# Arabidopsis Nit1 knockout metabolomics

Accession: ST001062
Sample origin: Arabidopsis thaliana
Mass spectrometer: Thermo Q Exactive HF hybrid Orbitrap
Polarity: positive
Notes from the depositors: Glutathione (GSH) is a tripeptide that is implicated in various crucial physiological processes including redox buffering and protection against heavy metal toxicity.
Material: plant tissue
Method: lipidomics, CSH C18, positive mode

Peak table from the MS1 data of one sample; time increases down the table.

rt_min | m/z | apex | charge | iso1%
6.70 | 163.1483 | 5.2e5 | - | -
6.70 | 393.3523 | 4.8e5 | - | -
6.70 | 892.6861 | 2.7e6 | 1 | 66
6.70 | 163.1331 | 1.9e6 | - | -
6.70 | 811.6727 | 1.7e6 | - | -
6.70 | 339.3053 | 1.4e6 | - | -
6.70 | 580.5464 | 1.3e6 | 1 | 44
6.70 | 480.5146 | 1.2e6 | 1 | 31
6.70 | 760.6995 | 8.2e5 | - | -
6.70 | 196.1616 | 6.4e5 | - | -
6.70 | 748.6172 | 6.3e5 | - | -
6.70 | 408.3714 | 6.0e5 | - | -
6.70 | 982.2590 | 5.8e5 | 1 | 80
6.70 | 476.4346 | 5.4e5 | - | -
6.70 | 355.2638 | 5.3e5 | 1 | 19
6.70 | 739.6312 | 4.9e5 | - | -
6.70 | 353.3208 | 4.8e5 | 1 | 21
6.70 | 259.2423 | 4.8e5 | - | -
6.71 | 697.6296 | 3.3e6 | 1 | 60
6.71 | 543.4934 | 1.1e6 | 1 | 55
6.71 | 708.6510 | 9.1e5 | 1 | 49
6.71 | 325.2896 | 5.3e5 | - | -
6.71 | 177.1642 | 4.8e5 | - | -
6.72 | 419.3526 | 1.6e6 | 1 | 26
6.72 | 812.6198 | 1.6e6 | 1 | 52
6.73 | 871.7073 | 2.7e6 | 1 | 30
6.73 | 569.4354 | 1.3e6 | - | -
6.73 | 862.6187 | 7.3e5 | 1 | 73
6.73 | 692.5992 | 5.8e5 | 1 | 63
6.73 | 575.5166 | 5.7e5 | - | -
6.74 | 475.4152 | 4.3e6 | 1 | 38
6.74 | 576.5365 | 2.7e6 | 1 | 40
6.74 | 531.4777 | 1.3e6 | 1 | 35
6.74 | 137.1234 | 6.3e5 | - | -
6.74 | 425.8014 | 4.9e5 | 2 | 56
6.74 | 816.6487 | 4.9e5 | 1 | 57
6.75 | 730.6512 | 1.6e6 | 1 | 47
6.75 | 165.1277 | 5.9e5 | - | -
6.75 | 553.4609 | 5.1e5 | 1 | 33
6.75 | 695.6142 | 2.0e6 | 1 | 53
6.75 | 236.1679 | 1.8e6 | 1 | 13
6.75 | 664.6036 | 1.1e6 | 1 | 47
6.75 | 886.6926 | 8.5e5 | 1 | 53
6.75 | 570.4394 | 5.0e5 | - | -
6.75 | 735.6067 | 4.8e5 | - | -
6.78 | 869.5591 | 4.5e6 | 1 | 63
6.78 | 907.5958 | 3.0e6 | 1 | 66
6.78 | 586.5415 | 1.7e6 | 1 | 40
6.78 | 551.5040 | 1.1e6 | 1 | 35
6.78 | 591.4969 | 2.2e6 | 1 | 37
6.78 | 686.6461 | 5.9e5 | 1 | 60
6.79 | 880.6287 | 5.6e5 | 1 | 59
6.79 | 691.6010 | 4.8e5 | - | -
6.80 | 324.2174 | 2.3e6 | - | -
6.82 | 786.6759 | 1.6e6 | 1 | 60
6.82 | 751.6392 | 1.4e6 | 1 | 68
6.82 | 791.6320 | 1.3e6 | 1 | 55
6.83 | 214.1021 | 1.4e6 | - | -
6.85 | 612.5573 | 4.9e6 | 1 | 45
6.85 | 758.2231 | 4.7e6 | - | -
6.85 | 759.2236 | 3.8e6 | 1 | 75
6.85 | 617.5128 | 3.2e6 | 1 | 42
6.85 | 894.6205 | 3.1e6 | - | -
6.85 | 693.5655 | 2.0e6 | 1 | 44
6.85 | 749.6240 | 1.9e6 | 1 | 52
6.85 | 753.6172 | 1.9e6 | 1 | 56
6.85 | 785.6649 | 1.6e6 | - | -
6.85 | 688.6097 | 1.1e6 | 1 | 42
6.85 | 800.6563 | 8.3e5 | 1 | 51
6.85 | 552.4336 | 8.3e5 | - | -
6.85 | 767.6343 | 7.1e5 | 1 | 75
6.85 | 869.6817 | 7.0e5 | - | -
6.85 | 776.6933 | 5.3e5 | 1 | 41
6.87 | 784.6616 | 2.4e6 | - | -
6.87 | 842.6652 | 2.2e6 | 1 | 44
6.87 | 895.6241 | 1.6e6 | 1 | 31
6.87 | 874.6450 | 1.3e6 | - | -
6.87 | 789.6170 | 1.1e6 | 1 | 56
6.87 | 916.6030 | 9.5e5 | 1 | 52
6.88 | 187.0619 | 1.0e6 | - | -
6.88 | 191.0707 | 6.6e5 | - | -
6.88 | 191.1070 | 2.5e6 | 1 | 15
6.88 | 664.6254 | 1.7e6 | 1 | 47
6.88 | 695.6142 | 1.1e6 | 1 | 52
6.88 | 699.6424 | 5.8e5 | 1 | 55
6.88 | 822.5660 | 5.2e5 | 1 | 58
6.88 | 683.6477 | 4.9e5 | 1 | 57
6.89 | 737.6222 | 3.4e6 | 1 | 55
6.89 | 679.6193 | 2.7e6 | 1 | 57
6.89 | 714.6565 | 2.4e6 | 1 | 57
6.89 | 638.6093 | 1.7e6 | 1 | 43
6.89 | 869.5591 | 1.4e6 | 1 | 62
6.89 | 760.6992 | 9.8e5 | 1 | 60
6.89 | 350.2548 | 8.2e5 | - | -
6.89 | 686.6076 | 7.2e5 | 1 | 47
6.89 | 660.5916 | 7.1e5 | 1 | 51
6.89 | 808.5499 | 6.3e5 | 1 | 41
6.90 | 424.7942 | 2.1e6 | 2 | 63
6.90 | 694.6125 | 5.3e5 | - | -
6.91 | 675.6064 | 1.2e6 | 1 | 55
6.91 | 635.6139 | 6.5e5 | 1 | 43
6.91 | 617.6030 | 3.1e6 | 1 | 46
6.91 | 848.5816 | 2.0e6 | 1 | 43
6.91 | 857.6280 | 1.4e6 | 1 | 63
6.91 | 852.6736 | 1.4e6 | 1 | 62
6.93 | 141.0006 | 4.2e6 | - | -
6.94 | 850.6755 | 1.1e6 | 1 | 45
6.94 | 828.6937 | 8.2e5 | 1 | 59
6.94 | 656.6200 | 6.6e5 | 1 | 50
6.94 | 682.6357 | 6.4e5 | - | -
6.94 | 704.6172 | 5.5e5 | 1 | 33
6.94 | 436.3426 | 5.2e5 | - | -
6.94 | 187.0578 | 6.3e5 | - | -
6.94 | 214.1057 | 5.6e5 | - | -
6.97 | 901.5489 | 1.7e6 | 1 | 66
6.97 | 887.5695 | 7.9e5 | 1 | 69
6.98 | 302.1449 | 9.9e5 | - | -
6.98 | 411.7863 | 6.8e5 | - | -
7.00 | 695.6139 | 8.4e5 | 1 | 52
7.01 | 413.2668 | 1.3e6 | - | -
7.02 | 648.5362 | 9.4e5 | 1 | 39
7.02 | 848.6165 | 1.2e6 | 1 | 47
7.03 | 844.7556 | 8.0e5 | - | -
7.04 | 826.6333 | 4.1e6 | 1 | 48
7.04 | 906.7015 | 7.3e5 | 1 | 61
7.04 | 821.6800 | 4.1e6 | 1 | 65
7.04 | 884.7197 | 6.3e5 | 1 | 55
7.05 | 822.6002 | 2.9e6 | 1 | 49
7.05 | 882.6441 | 9.0e5 | 1 | 52
7.05 | 765.6181 | 7.5e5 | 1 | 56
7.05 | 843.7356 | 5.9e5 | - | -
7.06 | 844.5812 | 9.8e5 | 1 | 52
7.06 | 845.7591 | 5.5e5 | 1 | 29
7.07 | 806.5345 | 1.5e6 | 1 | 62
7.07 | 880.6857 | 2.1e6 | 1 | 56
7.07 | 858.7044 | 1.8e6 | 1 | 51
7.07 | 868.6807 | 1.7e6 | 1 | 71
7.09 | 679.6190 | 2.6e6 | 1 | 54
7.09 | 737.6223 | 1.4e6 | 1 | 65
7.09 | 698.6325 | 9.6e5 | 1 | 35
7.09 | 732.6662 | 6.7e5 | 1 | 54
7.10 | 426.3037 | 5.7e5 | - | -
7.11 | 803.5966 | 3.1e6 | 1 | 58
7.11 | 789.6159 | 2.5e6 | 1 | 62
7.11 | 750.6274 | 1.3e6 | 1 | 26
7.11 | 617.6030 | 8.7e5 | 1 | 61
7.11 | 767.6355 | 5.6e5 | 1 | 53
7.12 | 746.6101 | 1.0e6 | - | -
7.12 | 638.5885 | 6.1e5 | - | -
7.13 | 171.1494 | 5.0e5 | - | -
7.14 | 478.3900 | 1.1e6 | - | -
7.14 | 407.3677 | 7.0e5 | 1 | 37
7.14 | 217.1952 | 6.3e5 | - | -
7.15 | 828.7612 | 2.2e6 | 1 | 63
7.15 | 697.6293 | 1.7e6 | - | -
7.15 | 827.7405 | 8.6e5 | - | -
7.15 | 203.1797 | 8.6e5 | - | -
7.15 | 209.0811 | 8.1e5 | - | -
7.15 | 543.4932 | 6.3e5 | 1 | 42
7.15 | 327.3051 | 5.0e5 | 1 | 16
7.15 | 475.4306 | 4.8e5 | 1 | 45
7.16 | 144.1749 | 5.3e5 | - | -
7.18 | 366.2644 | 1.9e6 | - | -
7.18 | 845.6279 | 1.5e6 | 1 | 65
7.18 | 730.6529 | 5.7e5 | 1 | 43
7.19 | 470.4364 | 3.1e6 | 1 | 33
7.19 | 131.1625 | 1.9e6 | - | -
7.20 | 840.6729 | 2.3e6 | 1 | 52
7.20 | 666.6402 | 1.3e6 | - | -
7.20 | 271.2425 | 7.9e5 | - | -
7.20 | 448.8412 | 1.3e6 | 2 | 55
7.20 | 896.6742 | 1.1e6 | - | -
7.20 | 242.1210 | 7.8e5 | - | -
7.21 | 141.0006 | 4.2e6 | - | -
7.22 | 640.6243 | 1.5e6 | 1 | 37
7.22 | 214.1016 | 1.2e6 | - | -
7.22 | 810.6776 | 9.9e5 | 1 | 57
7.22 | 708.6509 | 7.7e5 | 1 | 64
7.22 | 764.6360 | 7.4e5 | - | -
7.22 | 667.6437 | 7.0e5 | - | -
7.22 | 529.4043 | 6.2e5 | - | -
7.22 | 695.6135 | 4.8e5 | - | -
7.22 | 765.6174 | 3.7e6 | 1 | 62
7.22 | 909.5277 | 9.3e5 | - | -
7.22 | 852.6473 | 7.0e5 | - | -
7.22 | 652.6254 | 5.2e5 | - | -
7.22 | 195.1576 | 4.8e5 | - | -
7.23 | 233.1123 | 7.8e5 | - | -
7.23 | 214.0334 | 5.1e5 | - | -
7.25 | 841.9234 | 6.6e5 | - | -
7.25 | 785.5544 | 5.4e5 | - | -
7.25 | 871.7029 | 2.6e6 | - | -
7.25 | 812.5582 | 1.0e6 | - | -
7.25 | 872.1115 | 6.4e5 | - | -
7.26 | 904.9395 | 7.8e5 | - | -
7.26 | 872.1003 | 7.1e5 | - | -
7.27 | 857.5531 | 8.6e5 | - | -
7.27 | 593.2767 | 7.9e5 | - | -
7.28 | 218.1470 | 4.4e6 | - | -
7.28 | 872.7058 | 1.7e6 | - | -
